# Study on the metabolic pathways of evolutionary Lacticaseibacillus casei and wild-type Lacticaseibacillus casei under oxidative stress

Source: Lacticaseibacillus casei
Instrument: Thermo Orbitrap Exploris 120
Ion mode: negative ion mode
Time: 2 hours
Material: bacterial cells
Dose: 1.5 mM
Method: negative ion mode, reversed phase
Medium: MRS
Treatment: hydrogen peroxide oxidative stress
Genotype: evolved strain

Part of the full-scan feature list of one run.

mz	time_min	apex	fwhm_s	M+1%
466.2403	1.12	8.0e5	2	-
622.2762	1.12	6.6e5	2	33
809.3908	1.12	4.9e5	3	-
370.1253	1.12	4.9e5	2	-
370.1731	1.12	2.8e6	4	24
175.0249	1.12	2.6e6	2	9
412.1838	1.12	2.2e6	2	-
426.1629	1.12	2.1e6	2	-
456.1850	1.12	2.1e6	1	16
524.1750	1.12	2.1e6	2	29
380.0625	1.12	1.6e6	2	-
380.0511	1.12	1.4e6	2	-
372.1175	1.12	1.4e6	2	-
411.1272	1.12	1.4e6	2	-
611.1821	1.12	1.2e6	1	-
375.0256	1.12	1.0e6	3	-
701.2748	1.12	8.7e5	3	-
116.0717	1.12	7.8e5	2	-
663.1472	1.12	7.5e5	1	-
565.1764	1.12	7.0e5	1	-
415.1833	1.12	6.7e5	1	-
129.1034	1.12	5.3e5	2	-
585.7139	1.12	5.3e5	2	-
328.0901	1.12	4.7e5	2	-
353.1830	1.12	4.7e5	2	-
157.0141	1.12	4.5e5	2	-
217.1194	1.13	3.7e6	2	10
639.3219	1.13	2.3e6	2	29
318.0610	1.13	2.3e6	2	16
509.1639	1.13	1.9e6	2	22
559.2372	1.13	1.9e6	2	-
335.1460	1.13	1.7e6	3	17
493.2517	1.13	1.2e6	2	-
601.1529	1.13	9.8e5	1	-
260.1252	1.13	8.4e5	3	-
361.0888	1.13	7.0e5	2	-
302.1721	1.13	6.9e5	2	-
416.2514	1.13	5.5e5	1	-
460.1500	1.13	5.5e5	2	-
270.1462	1.13	5.4e5	2	-
441.1738	1.13	3.5e6	2	17
586.1422	1.13	1.9e6	1	-
357.1051	1.13	1.6e6	3	-
648.1357	1.13	1.5e6	2	-
187.0248	1.13	1.4e6	5	-
586.2484	1.13	1.2e6	2	-
596.1711	1.13	9.8e5	1	-
843.3130	1.13	8.7e5	1	-
360.1413	1.13	8.2e5	2	-
683.2002	1.13	7.7e5	2	-
724.2663	1.13	7.3e5	1	-
588.1399	1.13	7.3e5	1	-
420.1986	1.13	6.8e5	2	-
709.2536	1.13	6.5e5	1	-
297.0830	1.13	6.2e5	3	-
141.0194	1.13	4.7e5	81	-
430.1219	1.13	4.6e5	1	-
99.0088	1.14	3.4e6	3	-
653.1812	1.14	3.3e6	1	27
668.1921	1.14	3.2e6	1	26
633.1270	1.14	1.9e6	2	33
396.1163	1.14	1.8e6	2	22
337.0443	1.14	1.6e6	4	-
571.1313	1.14	1.5e6	2	23
542.2228	1.14	1.3e6	5	19
818.2454	1.14	9.6e5	1	-
174.0772	1.14	8.7e5	3	-
828.3015	1.14	8.3e5	2	29
630.1313	1.14	8.2e5	3	-
407.0819	1.14	6.8e5	2	-
302.0334	1.14	6.7e5	2	-
345.0936	1.14	5.8e5	1	-
742.1918	1.14	5.6e5	1	-
680.2643	1.14	4.9e5	1	-
334.0811	1.14	4.8e5	2	-
442.1944	1.14	4.6e5	2	-
365.0402	1.14	2.1e6	2	-
257.0280	1.14	1.8e6	2	-
415.1106	1.14	1.5e6	2	-
260.0235	1.14	1.1e6	4	-
803.2351	1.14	1.1e6	1	-
485.2003	1.14	1.0e6	6	-
273.0728	1.14	9.6e5	3	-
214.9962	1.14	7.3e5	3	-
365.0516	1.15	3.2e6	2	-
415.1473	1.15	1.3e6	2	-
227.0672	1.15	9.1e5	3	-
318.1671	1.15	9.0e5	2	-
142.0510	1.15	7.0e5	2	-
216.9442	1.15	6.9e5	3	-
288.9653	1.15	6.7e5	2	-
228.0515	1.15	6.1e5	2	-
366.1308	1.15	5.9e5	1	-
447.1368	1.15	5.5e5	3	-
135.0324	1.15	5.4e5	2	-
256.0939	1.15	3.0e6	3	11
345.1778	1.15	2.2e6	2	14
246.0620	1.15	2.1e6	3	12
512.2111	1.15	6.5e5	2	-
317.1466	1.15	5.9e5	4	-
374.1207	1.15	5.6e5	2	-
398.1317	1.15	5.0e5	2	-
560.2205	1.16	3.6e6	3	31
317.0991	1.16	1.9e6	2	-
467.1535	1.16	1.9e6	2	18
235.0724	1.16	2.6e6	2	12
218.0670	1.16	1.9e6	4	-
315.1674	1.16	1.2e6	3	-
372.1045	1.16	1.1e6	3	-
345.1414	1.16	7.0e5	6	-
297.0495	1.16	6.8e5	2	-
460.1690	1.16	5.8e5	3	-
440.1775	1.16	4.9e5	2	-
113.0244	1.16	2.6e6	5	-
780.2843	1.16	1.1e6	2	40
213.0881	1.16	1.1e6	2	-
88.0404	1.16	9.6e5	2	-
538.2615	1.16	9.2e5	2	24
453.2103	1.16	8.6e5	3	-
403.1295	1.16	8.2e5	3	-
537.2782	1.16	5.8e5	2	-
524.2467	1.17	8.6e5	2	-
470.1877	1.17	5.3e5	3	-
390.1059	1.17	2.1e6	4	-
252.1466	1.17	1.6e6	2	-
103.0400	1.17	1.0e6	3	-
421.1827	1.17	1.0e6	3	-
315.2037	1.17	7.7e5	2	-
639.2051	1.17	6.4e5	3	-
362.1466	1.17	6.4e5	3	-
530.2354	1.17	6.1e5	2	-
601.2111	1.17	6.1e5	3	-
594.2985	1.17	5.3e5	2	-
298.1522	1.17	5.3e5	2	-
251.1040	1.17	4.5e5	2	-
237.0881	1.18	3.4e6	3	-
472.2038	1.18	2.3e6	3	21
288.1566	1.18	1.0e6	3	-
399.1521	1.18	9.7e5	2	-
526.2994	1.18	9.7e5	3	25
382.1356	1.18	7.2e5	4	-
430.1941	1.18	5.3e5	3	-
258.1459	1.18	3.0e6	3	23
244.1191	1.18	1.8e6	3	15
552.2770	1.18	1.5e6	2	26
330.1309	1.18	1.3e6	2	-
400.1837	1.18	1.2e6	3	-
232.1191	1.18	1.2e6	3	-
379.1359	1.18	1.1e6	3	-
746.3581	1.18	1.0e6	2	33
407.1670	1.18	9.6e5	3	-
616.2455	1.18	9.4e5	2	29
680.3488	1.18	9.1e5	3	39
191.0560	1.18	7.8e5	3	-
214.1086	1.18	6.9e5	3	-
216.0878	1.18	6.3e5	2	-
349.1615	1.18	4.4e5	3	-
551.2935	1.18	4.4e5	2	-
298.0698	1.19	1.7e6	3	-
685.2794	1.19	1.6e6	4	41
195.0510	1.19	1.5e6	3	-
300.1201	1.19	1.5e6	2	-
190.0722	1.19	1.4e6	2	-
200.0564	1.19	1.2e6	3	-
188.0565	1.19	1.1e6	3	-
355.1357	1.19	1.0e6	3	-
228.0989	1.19	9.5e5	2	-
274.1300	1.19	8.9e5	3	-
286.1043	1.19	8.5e5	3	-
217.0465	1.19	8.3e5	2	-
160.0615	1.19	7.4e5	2	-
262.1299	1.19	6.6e5	2	-
303.0833	1.19	5.3e5	4	-
457.6609	1.19	4.5e5	4	-
113.0244	1.19	2.8e6	19	6
308.0988	1.19	2.1e6	3	-
361.1067	1.19	1.9e6	3	14
375.0258	1.19	1.3e6	3	-
288.1201	1.19	1.3e6	3	-
165.0406	1.19	1.1e6	3	-
392.0647	1.19	1.1e6	3	-
437.1781	1.19	9.9e5	2	25
391.1656	1.19	8.5e5	2	-
384.1886	1.19	7.4e5	2	-
471.2208	1.19	7.2e5	3	-
310.1507	1.19	7.0e5	2	-
712.2910	1.19	6.2e5	5	-
279.0389	1.19	5.8e5	3	-
477.1536	1.19	5.8e5	3	-
258.1094	1.19	5.7e5	1	-
649.7433	1.19	4.9e5	3	86
582.2168	1.19	4.9e5	3	-
444.2098	1.19	4.6e5	3	-
85.0294	1.20	3.1e6	1	-
358.1254	1.20	2.1e6	2	16
346.1618	1.20	1.8e6	2	23
284.0255	1.20	1.0e6	4	-
491.1937	1.20	6.8e5	3	-
324.0940	1.20	6.8e5	2	-
406.1043	1.20	6.2e5	3	-
455.1934	1.20	6.1e5	4	-
714.3423	1.20	5.7e5	3	-
125.0245	1.20	5.1e5	4	-
316.1151	1.20	4.8e5	3	-
186.0409	1.20	4.6e5	5	-
144.0302	1.20	2.9e6	3	7
197.0568	1.20	5.4e5	2	-
338.1834	1.20	5.2e5	3	-
404.1133	1.20	4.7e5	3	-
699.2956	1.21	9.3e5	4	37
100.0040	1.21	7.2e5	4	-
473.1525	1.21	4.8e5	4	-
387.1885	1.21	2.1e6	3	13
454.1930	1.21	1.6e6	5	-
543.2057	1.21	1.3e6	3	25
414.1995	1.21	7.8e5	3	-
265.9889	1.21	6.7e5	4	-
346.1256	1.21	5.6e5	4	-
485.2369	1.22	1.7e6	3	27
299.1151	1.22	6.8e5	3	-
294.1205	1.22	5.6e5	3	-
331.1624	1.22	1.1e6	6	-
304.1515	1.23	2.0e6	3	13
327.1311	1.23	1.2e6	3	-
99.0452	1.23	5.6e5	3	-
159.0412	1.23	4.5e5	3	-
72.9931	1.23	9.6e5	4	-
611.2433	1.23	8.5e5	3	-
277.0330	1.23	7.2e5	12	-
344.0985	1.23	6.3e5	4	-
428.1786	1.24	8.6e5	5	18
623.3273	1.24	6.5e5	3	29
230.1147	1.25	2.5e6	3	10
415.1474	1.25	1.3e6	4	-
318.1307	1.25	9.8e5	3	19
203.1038	1.25	9.6e5	3	-
247.0395	1.25	2.1e6	7	-
201.0881	1.25	1.3e6	3	10
597.2642	1.25	8.9e5	6	-
393.1878	1.25	6.8e5	4	-
855.3123	1.25	5.2e5	4	37
71.0138	1.26	1.6e6	1	-
228.0990	1.26	1.1e6	3	13
125.0356	1.26	4.5e5	3	-
251.0784	1.26	9.1e5	3	-
88.9880	1.27	2.4e6	3	-
89.0264	1.27	1.8e6	1	-
268.0939	1.27	7.9e5	3	-
71.0138	1.27	1.8e6	5	-
288.1566	1.27	1.6e6	3	16
381.1887	1.27	1.1e6	3	17
571.2372	1.28	3.4e6	4	30
613.2591	1.28	1.6e6	4	29
345.1778	1.28	1.1e6	3	12
443.1424	1.28	6.0e5	4	-
210.0884	1.28	9.2e5	5	-
346.1618	1.28	8.2e5	3	22
514.1791	1.28	8.1e5	6	26
343.2349	1.28	7.6e5	3	18
144.0666	1.29	1.8e6	3	7
540.2424	1.29	1.2e6	6	18
766.3936	1.29	8.5e5	6	-
327.0770	1.29	6.8e5	3	-
111.0088	1.29	3.3e6	4	-
260.1253	1.29	9.4e5	3	-
385.1365	1.29	8.7e5	4	-
539.2110	1.29	4.5e5	4	32
485.2005	1.30	1.4e6	8	21
421.1828	1.30	1.1e6	4	18
944.4079	1.30	6.9e5	4	40
182.0459	1.30	2.0e6	3	10
765.3907	1.30	1.9e6	6	-
318.1671	1.30	1.2e6	3	15
262.1297	1.30	6.3e5	5	-
463.1867	1.30	5.1e5	3	-
222.0078	1.30	4.7e5	6	-
244.1303	1.31	2.0e6	3	15
631.2043	1.31	2.0e6	5	34
430.1945	1.31	5.9e5	4	25
272.1617	1.31	1.7e6	3	13
308.1382	1.31	5.4e5	3	-
566.2582	1.31	2.2e6	7	30
329.1832	1.31	9.2e5	3	-
483.2209	1.32	1.8e6	6	30
188.0565	1.32	1.6e6	3	10
170.0459	1.32	9.7e5	3	-
129.0194	1.32	2.0e6	3	-
119.0350	1.32	1.8e6	4	-
258.1460	1.32	6.7e5	4	-
942.3445	1.32	5.4e5	7	42
499.2164	1.32	4.6e5	8	-
556.2376	1.33	2.8e6	4	25
270.1096	1.33	1.3e6	3	12
367.1721	1.33	1.2e6	3	-
253.0930	1.33	5.5e5	3	-
339.1312	1.33	4.7e5	4	-
173.0569	1.33	4.5e5	3	-
325.1076	1.33	1.8e6	9	14
316.1515	1.33	1.4e6	3	17
364.1626	1.33	4.7e5	3	-
274.1409	1.34	3.0e6	4	13
98.0248	1.34	1.3e6	5	-
78.9590	1.34	7.7e5	15	-
200.0565	1.34	4.5e5	4	-
160.0252	1.34	1.2e6	3	-
205.0355	1.35	3.7e6	5	9
852.3975	1.35	7.2e5	7	45
399.1410	1.35	4.5e5	3	-
267.0656	1.35	9.4e5	3	-
352.1151	1.35	8.8e5	3	-
103.0400	1.35	7.0e5	2	-
184.0617	1.35	5.9e5	4	-
298.1522	1.36	1.4e6	3	13
111.0088	1.36	1.9e6	10	-
288.1224	1.36	8.4e5	4	-
300.1202	1.36	8.2e5	4	-
89.0265	1.37	1.6e6	1	-
129.0557	1.37	1.4e6	26	-
359.1573	1.37	1.3e6	4	22
387.2250	1.37	8.5e5	3	22
384.1525	1.37	4.5e5	5	-
129.0194	1.37	1.4e6	6	-
524.2479	1.37	6.6e5	6	32
315.2039	1.37	5.3e5	3	-
559.2377	1.38	5.1e5	3	26
304.1516	1.38	2.8e6	3	12
355.1987	1.38	1.1e6	3	16
643.2339	1.38	8.5e5	6	32
245.1145	1.38	5.9e5	3	-
278.1149	1.38	7.2e5	3	14
767.3694	1.39	1.1e6	5	39
870.3604	1.39	9.9e5	7	47
461.1892	1.39	8.4e5	3	16
318.1574	1.39	7.4e5	3	16
89.0207	1.39	6.4e5	5	-
528.2428	1.39	1.3e6	5	21
611.2435	1.39	6.9e5	4	30
332.1465	1.39	6.5e5	6	16
428.1788	1.41	1.1e6	6	21
201.1246	1.41	1.1e6	3	12
346.1620	1.41	8.3e5	3	15
204.0879	1.41	5.0e5	3	-
351.1440	1.42	5.9e5	3	-
393.1184	1.42	5.2e5	4	25
357.1416	1.42	2.6e6	4	16
257.0780	1.42	7.1e5	4	-
142.0510	1.43	1.7e6	4	9
302.1359	1.43	2.6e6	3	-
598.2481	1.43	2.2e6	7	-
119.0350	1.43	1.6e6	11	-
438.2109	1.43	1.2e6	7	23
421.1829	1.44	1.1e6	5	20
324.1203	1.44	6.7e5	3	-
363.1772	1.44	6.2e5	4	17
628.2586	1.45	2.3e6	7	-
327.1312	1.45	2.0e6	4	15
288.1566	1.45	6.6e5	3	14
599.2515	1.45	6.3e5	7	-
431.1786	1.45	5.7e5	4	19
585.2465	1.45	1.5e6	7	-
267.0987	1.45	1.2e6	3	14
345.1779	1.45	6.8e5	4	17
91.0037	1.47	1.3e6	31	-
89.0211	1.47	7.1e5	10	-
231.0987	1.47	5.9e5	3	-
331.1623	1.48	5.0e5	3	-
328.1152	1.48	2.3e6	4	14
249.1358	1.48	1.9e6	3	14
391.1359	1.48	7.5e5	4	17
624.2755	1.48	7.2e5	4	26
270.1096	1.48	4.9e5	4	-
725.3229	1.49	6.3e5	6	35
497.2004	1.49	4.8e5	7	-
188.0565	1.49	4.5e5	5	-
131.0350	1.49	8.8e5	2	-
349.1616	1.49	7.4e5	3	-
587.2522	1.50	6.6e5	9	21
369.1415	1.51	3.6e6	6	19
312.1203	1.51	2.0e6	5	14
357.1779	1.51	6.8e5	8	14
274.1409	1.51	1.5e6	3	14
294.1097	1.51	1.2e6	3	16
554.3060	1.51	1.2e6	5	-
668.2650	1.51	5.2e5	4	-
243.0623	1.52	5.5e5	5	-
329.1832	1.52	5.0e5	3	-
586.2487	1.52	2.6e6	9	-
430.1942	1.52	4.8e5	5	16
335.1461	1.53	7.3e5	3	16
175.0613	1.53	6.2e5	3	-
188.9492	1.53	4.6e5	44	-
113.0244	1.54	1.9e6	5	-
71.0138	1.54	1.4e6	3	-
292.1668	1.54	6.2e5	3	-
373.1729	1.55	1.3e6	4	19
353.1466	1.55	1.3e6	5	-
806.8285	1.55	6.2e5	10	-
202.0722	1.55	1.5e6	4	11
145.0506	1.56	5.3e5	4	-
71.0138	1.56	1.2e6	3	-
